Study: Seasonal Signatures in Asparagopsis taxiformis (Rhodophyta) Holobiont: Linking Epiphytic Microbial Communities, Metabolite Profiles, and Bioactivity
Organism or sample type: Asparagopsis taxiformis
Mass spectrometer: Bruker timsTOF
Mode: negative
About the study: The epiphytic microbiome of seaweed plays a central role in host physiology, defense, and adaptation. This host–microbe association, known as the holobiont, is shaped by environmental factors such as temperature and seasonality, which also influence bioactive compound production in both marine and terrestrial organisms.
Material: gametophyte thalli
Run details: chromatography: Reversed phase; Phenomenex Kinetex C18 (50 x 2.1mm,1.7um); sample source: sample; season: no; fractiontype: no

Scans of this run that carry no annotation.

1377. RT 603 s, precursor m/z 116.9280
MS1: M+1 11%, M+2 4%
<peaks>
116.9294/999
100.9255/597
</peaks>

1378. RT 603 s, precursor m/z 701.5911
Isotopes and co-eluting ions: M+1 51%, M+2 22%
<peaks>
641.5738/999
642.5768/581
643.5743/205
312.2900/157
313.2916/115
476.2754/84
644.5483/65
305.0027/55
</peaks>

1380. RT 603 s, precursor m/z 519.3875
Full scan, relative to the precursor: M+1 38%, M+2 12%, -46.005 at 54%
<peaks>
473.3839/999
474.3859/308
475.3880/81
219.0881/56
457.3531/52
</peaks>

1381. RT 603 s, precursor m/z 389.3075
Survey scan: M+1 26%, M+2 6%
<peaks>
329.2891/999
</peaks>

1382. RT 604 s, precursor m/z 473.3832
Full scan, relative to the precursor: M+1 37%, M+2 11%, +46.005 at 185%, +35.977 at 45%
<peaks>
473.3848/999
458.3531/130
219.0899/123
457.3495/119
</peaks>

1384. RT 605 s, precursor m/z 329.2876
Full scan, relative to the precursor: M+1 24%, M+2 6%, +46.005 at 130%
<peaks>
329.2893/999
283.2643/130
311.2788/97
313.2588/94
295.2483/25
</peaks>

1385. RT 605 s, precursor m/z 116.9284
<peaks>
116.9289/999
100.9241/614
</peaks>

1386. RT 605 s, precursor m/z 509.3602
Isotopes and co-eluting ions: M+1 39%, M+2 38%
<peaks>
285.0470/999
364.1901/519
</peaks>

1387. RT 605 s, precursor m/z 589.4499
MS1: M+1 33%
<peaks>
241.2151/999
589.4500/999
255.2332/671
112.9858/519
126.9048/245
227.2034/240
538.6796/225
283.2642/201
426.1367/201
116.0089/196
347.2279/186
533.3454/186
</peaks>

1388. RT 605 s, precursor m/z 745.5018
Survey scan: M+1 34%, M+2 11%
<peaks>
126.9057/999
745.5017/775
253.2207/200
152.9977/192
679.4432/167
</peaks>

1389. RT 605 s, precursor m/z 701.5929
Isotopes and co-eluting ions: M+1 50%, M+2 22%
<peaks>
641.5710/999
642.5779/673
312.2920/393
643.5582/198
643.5776/141
313.2961/135
643.5237/70
496.2779/60
</peaks>

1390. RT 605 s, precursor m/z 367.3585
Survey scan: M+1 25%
<peaks>
306.2020/999
</peaks>

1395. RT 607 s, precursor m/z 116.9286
<peaks>
116.9277/999
100.9254/187
</peaks>

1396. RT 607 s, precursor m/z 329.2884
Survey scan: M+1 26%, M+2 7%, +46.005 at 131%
<peaks>
329.2881/999
311.2784/104
283.2637/97
313.2581/79
312.2816/52
313.2472/48
284.2647/36
</peaks>

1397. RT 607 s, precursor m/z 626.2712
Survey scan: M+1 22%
<peaks>
162.9833/999
118.9932/550
284.2589/263
295.2657/136
285.2636/133
115.0393/91
112.9854/82
126.9067/67
</peaks>

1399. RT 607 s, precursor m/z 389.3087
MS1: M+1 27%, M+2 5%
<peaks>
329.2852/999
</peaks>

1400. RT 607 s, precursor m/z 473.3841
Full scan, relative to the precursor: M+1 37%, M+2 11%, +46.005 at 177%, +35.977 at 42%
<peaks>
473.3841/999
457.3529/166
219.0866/136
</peaks>

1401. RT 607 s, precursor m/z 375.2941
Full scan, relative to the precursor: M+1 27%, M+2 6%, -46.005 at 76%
<peaks>
118.9884/999
</peaks>

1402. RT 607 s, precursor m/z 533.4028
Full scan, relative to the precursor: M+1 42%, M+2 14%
<peaks>
473.3855/999
474.3869/377
126.9049/59
475.3850/56
</peaks>

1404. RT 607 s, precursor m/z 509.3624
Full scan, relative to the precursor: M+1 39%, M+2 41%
<peaks>
126.9047/999
</peaks>

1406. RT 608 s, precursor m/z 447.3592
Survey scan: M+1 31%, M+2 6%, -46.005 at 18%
<peaks>
363.1841/999
433.2599/407
283.2646/174
</peaks>

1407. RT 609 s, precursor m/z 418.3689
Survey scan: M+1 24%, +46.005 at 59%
<peaks>
357.3116/999
365.1673/764
</peaks>

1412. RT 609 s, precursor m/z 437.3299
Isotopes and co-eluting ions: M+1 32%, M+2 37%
<peaks>
279.6941/999
</peaks>

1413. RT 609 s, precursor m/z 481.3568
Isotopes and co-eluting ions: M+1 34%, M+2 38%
<peaks>
421.2813/999
</peaks>

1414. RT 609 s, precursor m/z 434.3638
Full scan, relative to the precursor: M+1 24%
<peaks>
339.2197/999
</peaks>

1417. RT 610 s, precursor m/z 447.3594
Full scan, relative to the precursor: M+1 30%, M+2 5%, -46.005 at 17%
<peaks>
363.1845/999
433.2605/588
</peaks>

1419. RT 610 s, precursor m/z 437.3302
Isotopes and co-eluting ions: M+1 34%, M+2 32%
<peaks>
267.1783/999
</peaks>

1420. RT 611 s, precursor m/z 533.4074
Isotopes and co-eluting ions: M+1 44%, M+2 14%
<peaks>
473.3857/999
474.3861/329
475.3877/92
</peaks>

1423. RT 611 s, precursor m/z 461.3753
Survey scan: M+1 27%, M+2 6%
<peaks>
374.3375/999
</peaks>

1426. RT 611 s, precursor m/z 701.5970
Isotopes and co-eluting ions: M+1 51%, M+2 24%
<peaks>
641.5739/999
642.5746/589
643.5710/256
312.2890/184
313.2972/68
476.2743/65
243.9966/54
516.2936/42
</peaks>

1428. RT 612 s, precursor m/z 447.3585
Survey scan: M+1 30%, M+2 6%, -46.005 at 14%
<peaks>
433.2610/999
363.1843/748
283.2684/180
</peaks>

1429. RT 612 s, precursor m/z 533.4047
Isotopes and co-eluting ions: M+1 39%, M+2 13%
<peaks>
473.3848/999
474.3881/382
475.3845/110
</peaks>

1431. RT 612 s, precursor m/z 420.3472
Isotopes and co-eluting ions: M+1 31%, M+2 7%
<peaks>
126.9058/999
325.2169/641
</peaks>

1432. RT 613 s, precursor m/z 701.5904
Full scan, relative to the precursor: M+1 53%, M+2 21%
<peaks>
641.5709/999
642.5743/473
312.2884/334
643.5784/73
516.2853/55
517.2935/53
560.2775/41
497.2874/40
642.5427/40
126.9066/39
</peaks>

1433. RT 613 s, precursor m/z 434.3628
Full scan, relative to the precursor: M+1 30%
<peaks>
225.0245/999
</peaks>

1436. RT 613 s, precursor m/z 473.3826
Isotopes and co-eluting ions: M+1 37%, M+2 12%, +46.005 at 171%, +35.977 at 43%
<peaks>
473.3833/999
219.0886/166
387.2781/146
457.3593/116
</peaks>

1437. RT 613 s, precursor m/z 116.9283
<peaks>
116.9283/999
100.9250/550
</peaks>

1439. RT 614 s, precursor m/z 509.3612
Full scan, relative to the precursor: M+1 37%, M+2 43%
<peaks>
509.2653/999
</peaks>

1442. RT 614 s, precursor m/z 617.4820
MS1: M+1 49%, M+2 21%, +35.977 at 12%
<peaks>
531.3726/999
601.4520/813
363.1815/711
617.4781/673
602.4467/400
532.3774/298
364.1876/224
603.4462/166
288.2139/107
533.3790/105
</peaks>

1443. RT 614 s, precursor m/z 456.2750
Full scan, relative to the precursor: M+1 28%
<peaks>
409.2569/999
</peaks>

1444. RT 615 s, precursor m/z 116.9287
<peaks>
116.9298/999
100.9255/614
</peaks>

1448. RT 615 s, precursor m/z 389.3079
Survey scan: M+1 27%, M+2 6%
<peaks>
329.2894/999
330.2865/642
389.3119/557
</peaks>

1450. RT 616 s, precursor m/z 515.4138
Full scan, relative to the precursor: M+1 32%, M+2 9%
<peaks>
515.4131/999
</peaks>

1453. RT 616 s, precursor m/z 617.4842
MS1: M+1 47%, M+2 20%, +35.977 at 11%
<peaks>
601.4489/999
363.1854/739
531.3720/540
602.4503/442
617.4855/268
532.3744/244
364.1863/208
126.9054/152
533.3712/152
603.4443/124
283.2532/118
365.1844/96
473.3811/86
284.2663/81
</peaks>

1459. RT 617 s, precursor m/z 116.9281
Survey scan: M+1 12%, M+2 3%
<peaks>
116.9291/999
100.9265/429
</peaks>

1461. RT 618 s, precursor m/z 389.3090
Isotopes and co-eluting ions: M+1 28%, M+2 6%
<peaks>
389.3035/999
330.2932/613
329.2879/476
229.2094/250
</peaks>

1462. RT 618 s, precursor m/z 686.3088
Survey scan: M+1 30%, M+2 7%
<peaks>
641.5764/999
312.2897/178
296.2600/141
642.5721/137
</peaks>

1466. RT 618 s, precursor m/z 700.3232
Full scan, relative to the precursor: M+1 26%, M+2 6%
<peaks>
641.5724/999
312.2906/311
642.5754/210
496.2854/107
368.3634/58
456.2667/53
516.2861/53
134.8942/49
305.0048/35
476.2782/31
</peaks>

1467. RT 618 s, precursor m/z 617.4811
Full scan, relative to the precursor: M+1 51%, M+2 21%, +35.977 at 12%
<peaks>
363.1841/999
601.4500/864
532.3757/559
531.3729/447
364.1855/440
602.4537/348
617.4808/275
533.3796/90
365.1830/88
</peaks>

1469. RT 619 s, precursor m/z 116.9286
<peaks>
116.9281/999
100.9258/230
</peaks>

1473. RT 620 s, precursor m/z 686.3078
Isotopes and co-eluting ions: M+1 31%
<peaks>
641.5735/999
642.5721/593
241.2169/296
134.8938/196
312.2913/186
131.9464/177
</peaks>

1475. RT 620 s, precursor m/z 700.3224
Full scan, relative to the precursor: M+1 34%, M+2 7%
<peaks>
641.5725/999
312.2910/299
642.5670/216
642.5798/212
313.2932/70
456.2640/47
517.2890/46
496.2814/40
476.2749/39
304.2032/39
516.2902/37
477.2786/34
516.2729/32
284.9969/31
537.8445/31
</peaks>

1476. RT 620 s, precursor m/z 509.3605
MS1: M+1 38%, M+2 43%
<peaks>
363.1841/999
</peaks>

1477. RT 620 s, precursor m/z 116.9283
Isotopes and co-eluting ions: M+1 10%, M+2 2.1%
<peaks>
116.9287/999
100.9260/560
</peaks>

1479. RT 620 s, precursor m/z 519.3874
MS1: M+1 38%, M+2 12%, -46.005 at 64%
<peaks>
473.3851/999
474.3872/424
475.3849/97
116.9292/67
187.1945/52
</peaks>

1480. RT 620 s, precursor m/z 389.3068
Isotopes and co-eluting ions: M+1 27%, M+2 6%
<peaks>
329.2845/999
389.3049/706
</peaks>

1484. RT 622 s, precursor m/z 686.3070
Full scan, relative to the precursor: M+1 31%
<peaks>
641.5731/999
134.8948/376
642.5755/293
380.0228/119
395.2425/116
312.2923/113
</peaks>

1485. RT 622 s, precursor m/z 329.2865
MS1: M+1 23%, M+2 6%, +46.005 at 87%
<peaks>
329.2880/999
313.2576/103
311.2790/59
283.2662/32
192.7697/16
314.2640/15
258.9273/14
221.1547/14
</peaks>

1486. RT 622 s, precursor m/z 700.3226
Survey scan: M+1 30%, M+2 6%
<peaks>
641.5709/999
312.2903/378
642.5728/327
313.2921/59
517.2869/54
456.2688/45
516.2926/41
496.2860/40
312.2588/31
</peaks>

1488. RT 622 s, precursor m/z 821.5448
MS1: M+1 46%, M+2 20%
<peaks>
821.5421/999
819.5292/67
126.9072/63
819.5048/60
</peaks>

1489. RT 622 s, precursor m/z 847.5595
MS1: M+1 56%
<peaks>
847.5637/999
126.9042/227
116.9284/88
785.6644/81
845.6314/81
</peaks>

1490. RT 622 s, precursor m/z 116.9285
<peaks>
116.9287/999
100.9270/281
</peaks>

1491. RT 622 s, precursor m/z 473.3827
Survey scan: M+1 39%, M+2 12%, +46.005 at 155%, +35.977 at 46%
<peaks>
473.3832/999
220.0892/111
457.3556/101
</peaks>
